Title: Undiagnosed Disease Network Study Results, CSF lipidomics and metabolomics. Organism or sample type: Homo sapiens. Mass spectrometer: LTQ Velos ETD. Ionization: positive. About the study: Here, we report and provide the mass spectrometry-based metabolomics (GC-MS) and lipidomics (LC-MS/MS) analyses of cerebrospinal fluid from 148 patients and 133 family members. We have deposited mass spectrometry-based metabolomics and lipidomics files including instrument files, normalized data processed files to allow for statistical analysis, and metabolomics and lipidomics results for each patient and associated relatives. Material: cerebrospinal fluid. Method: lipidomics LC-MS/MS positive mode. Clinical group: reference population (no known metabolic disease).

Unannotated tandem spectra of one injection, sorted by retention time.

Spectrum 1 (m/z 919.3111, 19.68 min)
```text
479.4999 : 5
534.8995 : 5
559.2091 : 6
732.7115 : 6
733.5392 : 18
740.5338 : 5
757.0179 : 10
768.6167 : 10
769.5014 : 23
789.2997 : 5
814.9071 : 6
816.4457 : 6
818.1002 : 5
830.2617 : 10
830.9997 : 61
831.6989 : 7
832.8558 : 6
833.6799 : 100
834.6067 : 54
837.1382 : 6
841.5945 : 4
845.6944 : 4
857.5469 : 15
858.6025 : 11
859.5223 : 23
860.6564 : 23
861.6275 : 9
862.5114 : 49
863.5372 : 28
869.7075 : 5
874.6031 : 9
875.4905 : 5
883.3232 : 17
889.1580 : 5
900.6389 : 21
901.5296 : 23
```

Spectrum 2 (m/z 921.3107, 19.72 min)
```text
357.2736 : 8
469.2246 : 10
504.1818 : 12
621.1541 : 13
636.3771 : 9
643.0627 : 13
647.3722 : 11
666.2814 : 9
721.3203 : 9
749.4318 : 10
771.3750 : 9
783.1965 : 11
791.4611 : 10
800.6640 : 15
817.2112 : 9
820.4797 : 12
831.8453 : 13
833.1641 : 72
835.7230 : 27
836.6863 : 37
839.3483 : 10
840.5364 : 13
841.5114 : 15
847.4600 : 13
860.8765 : 28
861.6387 : 13
877.0748 : 13
885.5076 : 19
896.7871 : 10
902.4135 : 19
903.6486 : 100
904.5445 : 32
905.2980 : 18
906.3716 : 14
911.7878 : 14
912.5576 : 8
```

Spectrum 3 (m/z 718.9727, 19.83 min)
```text
184.0265 : 84
185.1314 : 3
417.6787 : 10
418.4606 : 100
419.4481 : 10
620.9460 : 8
701.0560 : 7
701.9535 : 14
```

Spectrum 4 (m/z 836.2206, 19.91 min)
```text
184.1056 : 42
478.4873 : 3
506.9207 : 5
536.5730 : 4
651.6970 : 9
652.6304 : 4
699.1476 : 4
713.1830 : 7
716.9668 : 3
729.2378 : 14
744.4415 : 12
745.2716 : 19
751.2961 : 4
775.7151 : 18
776.6801 : 63
777.5256 : 20
786.1912 : 5
787.2478 : 21
799.7999 : 3
801.0894 : 4
803.2165 : 9
806.2917 : 3
817.6518 : 8
819.1173 : 100
820.0378 : 3
```

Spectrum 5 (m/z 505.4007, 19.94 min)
```text
123.1477 : 6
155.1884 : 6
277.2448 : 6
279.1685 : 8
281.0356 : 14
282.3472 : 6
283.0311 : 35
285.1931 : 7
301.0231 : 8
320.2539 : 7
329.3521 : 7
361.0940 : 5
371.1032 : 8
375.2824 : 10
385.4333 : 8
405.1384 : 7
407.3821 : 12
417.3942 : 16
420.1251 : 13
421.1003 : 7
422.4497 : 8
425.4162 : 5
429.3186 : 6
431.2614 : 14
445.3289 : 21
447.3204 : 21
448.1151 : 12
460.1828 : 15
469.2379 : 6
470.7205 : 6
473.5358 : 8
487.2682 : 80
488.2753 : 40
496.8546 : 100
497.4739 : 62
499.1023 : 7
```

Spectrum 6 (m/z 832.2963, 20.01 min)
```text
146.9822 : 37
282.0419 : 8
478.3301 : 45
517.2221 : 3
551.5047 : 27
576.2985 : 26
627.5367 : 20
649.5178 : 100
713.4456 : 10
772.5179 : 36
773.5121 : 43
```

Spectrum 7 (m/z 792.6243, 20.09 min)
```text
104.1071 : 30
125.0000 : 5
184.0737 : 100
262.2536 : 28
419.2567 : 4
478.3305 : 56
774.5852 : 6
```

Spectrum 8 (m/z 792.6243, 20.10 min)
```text
184.0592 : 13
262.2050 : 8
478.3392 : 100
479.3434 : 3
536.3792 : 4
612.6174 : 23
630.6557 : 10
650.1203 : 3
651.5963 : 21
664.2203 : 19
710.8767 : 3
716.6671 : 3
733.5477 : 40
734.6552 : 38
756.7077 : 7
762.4194 : 4
763.4276 : 4
774.6102 : 88
775.7120 : 6
```

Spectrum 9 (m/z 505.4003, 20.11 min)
```text
105.0663 : 34
133.0851 : 39
135.8585 : 34
163.0150 : 52
163.1725 : 33
169.2034 : 36
183.9023 : 35
188.2285 : 39
190.2461 : 30
207.0582 : 34
302.1128 : 38
338.1809 : 32
338.3060 : 33
446.2729 : 100
500.8305 : 35
```

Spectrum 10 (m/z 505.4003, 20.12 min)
```text
253.1084 : 5
283.1502 : 3
319.8710 : 4
364.9169 : 3
405.3047 : 3
426.7640 : 3
445.3191 : 10
446.2192 : 12
447.2950 : 13
461.3667 : 5
469.3484 : 4
470.2840 : 5
474.3441 : 3
475.7287 : 5
487.4536 : 26
488.3354 : 15
497.0202 : 100
497.8348 : 3
```

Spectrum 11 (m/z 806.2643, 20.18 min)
```text
237.0800 : 100
238.0806 : 27
239.0766 : 26
311.0989 : 5
313.0972 : 3
```

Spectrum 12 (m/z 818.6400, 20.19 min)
```text
478.4036 : 9
504.3502 : 18
758.6542 : 5
759.9881 : 11
760.6707 : 100
782.6950 : 3
801.7133 : 4
```

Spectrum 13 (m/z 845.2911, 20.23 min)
```text
267.9742 : 4
478.3243 : 46
479.4273 : 22
504.3986 : 97
505.3818 : 47
506.3562 : 21
561.4827 : 4
562.3571 : 7
578.6289 : 10
579.6485 : 5
587.4872 : 8
588.3704 : 26
589.3323 : 8
760.6010 : 49
774.6950 : 26
783.0018 : 5
784.5448 : 100
785.5793 : 47
809.6423 : 3
815.2239 : 3
```

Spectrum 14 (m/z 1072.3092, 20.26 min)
```text
285.9295 : 5
341.0872 : 4
342.0939 : 3
355.0649 : 17
356.3359 : 4
429.0910 : 7
430.0604 : 14
445.1724 : 7
503.2113 : 7
504.0985 : 4
549.2224 : 5
577.1948 : 6
649.3430 : 5
652.2533 : 5
1037.2167 : 6
1038.3776 : 100
1055.7252 : 4
```

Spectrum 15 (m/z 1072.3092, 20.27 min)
```text
265.1542 : 8
267.1063 : 10
269.0339 : 6
285.0166 : 6
294.9395 : 4
341.0228 : 4
342.0345 : 6
343.0143 : 6
355.1213 : 69
369.1594 : 3
371.2632 : 4
429.1023 : 32
477.2863 : 5
503.0554 : 65
503.7173 : 8
577.2778 : 4
593.2431 : 6
650.3767 : 3
667.1387 : 4
782.0564 : 18
798.0298 : 5
810.5547 : 8
856.4725 : 5
889.0460 : 8
1021.1136 : 13
1035.6238 : 8
1036.7043 : 47
1037.3756 : 100
1055.7241 : 12
```

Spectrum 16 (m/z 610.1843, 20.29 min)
```text
147.0661 : 5
149.0453 : 14
221.0850 : 31
239.0958 : 9
266.9998 : 12
281.0521 : 21
285.0106 : 20
299.0625 : 12
326.9667 : 3
344.9776 : 3
355.0709 : 100
400.9857 : 16
415.0380 : 10
418.9966 : 4
```

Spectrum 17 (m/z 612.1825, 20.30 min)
```text
147.0661 : 6
149.0454 : 21
151.0422 : 3
221.0852 : 34
222.0858 : 9
223.0816 : 15
239.0961 : 10
241.0928 : 4
267.0002 : 11
268.0003 : 4
268.9970 : 9
281.0523 : 18
282.0526 : 8
283.0494 : 13
285.0108 : 19
286.0108 : 8
287.0079 : 14
299.0631 : 11
300.0632 : 4
301.0605 : 9
346.9755 : 4
355.0714 : 63
356.0720 : 38
357.0690 : 100
400.9856 : 6
401.9864 : 5
402.9836 : 19
415.0385 : 3
417.0359 : 13
420.9944 : 6
491.0562 : 4
```

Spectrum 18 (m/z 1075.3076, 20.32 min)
```text
251.1219 : 6
284.1846 : 5
341.0095 : 7
355.1474 : 12
356.1921 : 31
359.0343 : 4
371.2404 : 11
374.0293 : 5
414.0424 : 5
429.1292 : 30
431.0716 : 18
480.1934 : 8
498.3395 : 89
504.1340 : 8
906.7806 : 13
1022.0493 : 6
1023.6790 : 10
1024.5800 : 11
1038.6129 : 19
1039.9010 : 100
1040.6848 : 13
```

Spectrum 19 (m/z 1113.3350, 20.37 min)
```text
351.2883 : 17
479.4709 : 26
506.1744 : 19
536.1884 : 21
599.3727 : 44
626.8515 : 40
627.7903 : 16
728.6214 : 32
766.3754 : 17
779.7870 : 80
782.7950 : 58
790.8435 : 39
808.8513 : 33
822.4468 : 63
861.7277 : 17
884.0582 : 14
916.9247 : 57
943.4571 : 44
946.4888 : 40
951.2871 : 41
1028.7180 : 37
1038.9059 : 16
1053.6464 : 20
1054.9124 : 38
1055.7153 : 25
1056.3734 : 69
1062.7958 : 54
1076.0283 : 81
1079.2736 : 52
1081.6730 : 14
1095.8647 : 100
```

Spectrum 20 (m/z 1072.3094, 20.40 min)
```text
222.9095 : 6
281.0940 : 20
282.8650 : 3
313.8608 : 3
341.1125 : 9
355.1602 : 36
372.0967 : 18
373.1320 : 10
429.0653 : 57
479.2482 : 6
496.1207 : 10
503.2593 : 16
504.1656 : 5
520.2665 : 17
783.6359 : 4
791.7893 : 33
816.5417 : 13
889.7184 : 13
923.6907 : 12
972.6183 : 17
991.5671 : 22
1010.1151 : 7
1038.2812 : 100
```

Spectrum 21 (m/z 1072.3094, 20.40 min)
```text
340.8580 : 21
355.1953 : 22
429.2542 : 38
444.8478 : 16
496.4568 : 13
502.9288 : 39
577.2959 : 5
725.4348 : 17
782.7300 : 38
783.5407 : 24
784.6880 : 16
810.7585 : 30
816.6186 : 5
819.6708 : 14
922.2772 : 10
930.6866 : 11
966.8903 : 15
976.0328 : 7
992.7040 : 27
1013.0006 : 35
1026.8303 : 9
1035.6993 : 19
1036.6899 : 45
1037.3468 : 100
1054.9788 : 18
1055.7534 : 22
```

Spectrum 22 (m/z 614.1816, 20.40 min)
```text
147.0668 : 8
149.0453 : 26
151.0416 : 13
221.0849 : 27
222.0855 : 16
223.0816 : 32
225.0790 : 6
239.0954 : 7
241.0929 : 11
266.9997 : 10
267.9977 : 6
268.9966 : 16
281.0520 : 12
282.0526 : 12
283.0487 : 24
284.0492 : 7
285.0101 : 13
285.0479 : 5
286.0109 : 9
287.0078 : 27
288.0087 : 7
289.0048 : 8
299.0631 : 8
301.0588 : 13
355.0715 : 23
356.0727 : 24
357.0690 : 100
358.0692 : 52
359.0669 : 54
402.9848 : 11
403.9849 : 9
404.9814 : 17
417.0377 : 8
418.0359 : 6
419.0331 : 8
422.9899 : 5
```

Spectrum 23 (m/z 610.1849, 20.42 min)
```text
147.0661 : 5
149.0452 : 13
221.0849 : 30
239.0956 : 8
266.9996 : 12
281.0520 : 22
285.0105 : 21
299.0624 : 13
326.9667 : 3
344.9775 : 3
355.0707 : 100
400.9854 : 15
415.0377 : 10
418.9961 : 5
```

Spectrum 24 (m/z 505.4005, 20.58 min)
```text
97.1361 : 2
187.1085 : 3
216.2452 : 3
289.3413 : 3
311.2764 : 3
332.7471 : 4
355.3408 : 3
364.3083 : 11
365.3712 : 2
367.3794 : 4
369.2390 : 3
383.2812 : 3
385.2511 : 2
392.8540 : 8
399.9745 : 2
417.1217 : 7
421.0865 : 2
424.9880 : 7
428.1506 : 4
429.4882 : 3
443.6635 : 2
445.2747 : 11
446.3725 : 8
447.2983 : 55
449.3439 : 12
451.4082 : 2
469.5729 : 7
470.4663 : 3
475.3026 : 6
482.8900 : 4
487.4471 : 20
488.4190 : 14
496.8402 : 49
497.5016 : 33
499.7234 : 5
505.3975 : 100
```

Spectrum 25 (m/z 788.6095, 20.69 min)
```text
125.0002 : 4
184.0739 : 100
185.0773 : 24
186.0781 : 10
```

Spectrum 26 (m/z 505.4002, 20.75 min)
```text
151.1120 : 4
223.0386 : 4
254.2887 : 3
267.2883 : 3
295.9380 : 4
311.3635 : 4
313.2999 : 5
321.1161 : 5
331.3102 : 4
357.1870 : 4
364.4210 : 4
369.2759 : 6
370.8898 : 6
373.2516 : 7
379.3136 : 5
402.9357 : 4
405.2768 : 3
407.1959 : 6
412.8781 : 6
420.4302 : 6
421.3863 : 4
426.1706 : 5
431.4886 : 5
445.1184 : 17
446.0812 : 5
447.3463 : 100
449.2892 : 5
461.1981 : 4
462.1959 : 6
469.4833 : 6
475.7916 : 15
482.2169 : 4
487.3796 : 57
488.3428 : 35
496.8651 : 89
497.4865 : 65
```

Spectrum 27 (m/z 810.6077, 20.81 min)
```text
146.9824 : 8
184.0740 : 100
185.0775 : 7
264.2696 : 10
605.5436 : 4
626.5221 : 4
627.5250 : 14
630.6204 : 4
751.5179 : 11
```

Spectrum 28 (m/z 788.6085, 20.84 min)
```text
184.0617 : 100
185.0408 : 24
186.0681 : 9
```

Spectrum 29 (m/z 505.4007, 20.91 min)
```text
125.1394 : 5
161.0875 : 5
179.1315 : 4
271.0643 : 5
273.3310 : 3
284.9565 : 4
299.1295 : 4
305.2198 : 7
329.2571 : 3
354.9896 : 4
365.1877 : 5
379.2127 : 3
385.2548 : 3
392.8811 : 3
403.0859 : 4
417.3763 : 7
420.2045 : 6
420.9394 : 7
427.4554 : 4
431.2570 : 3
442.9304 : 4
445.1308 : 42
446.3073 : 9
447.3406 : 22
448.2885 : 4
449.5152 : 7
459.4548 : 5
462.3874 : 4
470.1006 : 11
471.2149 : 4
482.5409 : 3
487.3461 : 42
488.2527 : 27
496.8441 : 100
497.4639 : 24
499.4529 : 5
```

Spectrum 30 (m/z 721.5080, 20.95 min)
```text
184.0681 : 8
599.4798 : 5
607.4048 : 10
661.3372 : 6
663.3578 : 100
664.4363 : 21
665.4449 : 3
703.5392 : 5
704.7632 : 6
705.4509 : 34
706.4079 : 6
```

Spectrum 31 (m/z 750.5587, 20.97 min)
```text
184.0738 : 100
185.0774 : 22
186.0781 : 7
```

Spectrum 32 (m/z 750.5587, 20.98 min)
```text
184.0103 : 100
185.0606 : 22
186.0974 : 4
625.5336 : 13
626.5251 : 13
663.5145 : 20
732.7597 : 4
733.6829 : 3
```

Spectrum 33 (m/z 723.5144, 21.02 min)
```text
335.2200 : 3
599.5964 : 19
608.3494 : 3
663.4844 : 53
664.5114 : 100
705.5799 : 26
706.4924 : 26
```

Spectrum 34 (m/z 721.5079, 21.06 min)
```text
166.1833 : 17
184.0592 : 100
185.0438 : 46
186.1493 : 34
187.2203 : 10
283.3506 : 23
403.2927 : 18
449.1360 : 12
475.3171 : 11
480.5336 : 5
551.1417 : 19
559.3566 : 14
567.4191 : 8
574.4310 : 11
591.4158 : 15
597.6462 : 11
613.4225 : 17
640.2576 : 6
663.5040 : 41
703.6036 : 10
705.0905 : 6
```

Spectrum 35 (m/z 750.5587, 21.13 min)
```text
109.9542 : 3
160.9778 : 3
184.0736 : 100
185.0776 : 19
186.0785 : 6
225.1400 : 3
326.3929 : 3
411.6505 : 4
420.6746 : 3
523.4371 : 3
562.5284 : 3
602.7002 : 4
628.2527 : 3
```

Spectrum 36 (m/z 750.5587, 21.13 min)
```text
184.1296 : 100
185.0402 : 25
239.0685 : 6
283.2932 : 5
361.2752 : 6
390.3477 : 6
448.3086 : 6
496.5057 : 6
506.2732 : 6
514.2841 : 5
544.5358 : 9
549.5358 : 5
559.7842 : 7
561.7541 : 7
564.0070 : 7
596.2410 : 5
605.2324 : 7
607.4545 : 8
609.6276 : 9
625.5784 : 35
626.6249 : 21
633.7150 : 5
651.4747 : 9
663.4741 : 28
664.8773 : 8
690.5020 : 15
691.5630 : 27
692.4693 : 20
707.4818 : 15
708.4893 : 12
709.3342 : 5
715.6219 : 7
731.6845 : 11
732.6103 : 31
733.5835 : 13
742.1981 : 13
```

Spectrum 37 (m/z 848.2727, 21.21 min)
```text
132.9015 : 3
145.0092 : 4
149.0451 : 9
184.0737 : 100
185.0779 : 11
223.0639 : 9
223.2463 : 4
225.0435 : 10
236.2168 : 3
266.9990 : 18
274.1510 : 4
281.0522 : 30
285.0110 : 25
287.1035 : 3
299.0623 : 14
312.1779 : 3
326.0447 : 3
341.0186 : 38
352.7924 : 3
355.0705 : 90
359.0300 : 24
429.0881 : 4
449.8763 : 4
492.3499 : 4
504.3495 : 7
665.5466 : 12
```

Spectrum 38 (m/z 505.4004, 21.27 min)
```text
440.1833 : 100
```

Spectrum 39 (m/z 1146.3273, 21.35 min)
```text
281.1476 : 8
341.1721 : 3
354.9931 : 16
356.0693 : 17
429.1158 : 19
430.0662 : 23
503.1084 : 16
504.0696 : 5
577.2368 : 4
741.1060 : 3
768.7995 : 4
1095.9829 : 5
1103.5789 : 5
1110.9104 : 17
1112.1025 : 100
```

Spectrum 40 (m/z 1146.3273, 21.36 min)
```text
281.0905 : 12
284.9943 : 3
341.1064 : 12
355.0966 : 31
371.0138 : 9
429.0607 : 53
445.0894 : 6
503.1172 : 23
519.2700 : 3
577.2446 : 3
651.3094 : 5
1016.0451 : 3
1086.6792 : 7
1109.5305 : 11
1111.0719 : 100
```
